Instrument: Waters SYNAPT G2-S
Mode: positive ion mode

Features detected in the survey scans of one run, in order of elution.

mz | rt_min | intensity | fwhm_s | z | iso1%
391.204 | 7.23 | 2.9e2 | 21 | - | -
533.334 | 7.23 | 2.9e2 | 8 | - | -
401.126 | 7.24 | 5.1e2 | 10 | - | -
361.135 | 7.24 | 2.8e2 | 22 | - | -
387.094 | 7.26 | 5.0e2 | 9 | - | -
310.128 | 7.26 | 4.6e2 | 9 | - | -
447.129 | 7.26 | 4.4e2 | 10 | - | -
474.459 | 7.26 | 3.9e2 | 63 | - | -
336.148 | 7.26 | 3.8e2 | 10 | - | -
253.043 | 7.26 | 3.6e2 | 24 | - | -
236.088 | 7.26 | 3.6e2 | 12 | - | -
208.096 | 7.26 | 2.7e2 | 12 | - | -
512.407 | 7.29 | 5.0e2 | 36 | - | -
253.114 | 7.29 | 4.1e2 | 7 | - | -
316.084 | 7.29 | 4.0e2 | 16 | - | -
210.071 | 7.29 | 3.7e2 | 15 | - | -
530.519 | 7.31 | 4.4e2 | 37 | - | -
361.119 | 7.32 | 4.0e2 | 14 | - | -
413.261 | 7.32 | 3.5e2 | 72 | - | -
390.162 | 7.32 | 2.8e2 | 20 | - | -
318.093 | 7.32 | 2.7e2 | 11 | - | -
275.088 | 7.34 | 3.4e2 | 10 | - | -
429.232 | 7.34 | 3.1e2 | 29 | - | -
228.100 | 7.34 | 2.9e2 | 11 | - | -
328.352 | 7.36 | 3.6e2 | 39 | - | -
537.160 | 7.36 | 3.3e2 | 26 | - | -
280.114 | 7.36 | 3.2e2 | 8 | - | -
351.150 | 7.36 | 2.7e2 | 17 | - | -
349.323 | 7.38 | 3.0e2 | 13 | - | -
799.227 | 7.39 | 4.0e2 | 11 | - | -
247.161 | 7.39 | 3.5e2 | 17 | - | -
363.306 | 7.39 | 3.1e2 | 22 | - | -
387.124 | 7.39 | 2.8e2 | 6 | - | -
468.383 | 7.41 | 4.5e2 | 23 | - | -
333.053 | 7.41 | 3.7e2 | 12 | - | -
361.125 | 7.41 | 3.3e2 | 13 | - | -
259.057 | 7.41 | 2.9e2 | 14 | - | -
286.306 | 7.41 | 2.8e2 | 8 | - | -
600.459 | 7.43 | 3.4e2 | 24 | - | -
311.163 | 7.43 | 3.2e2 | 21 | - | -
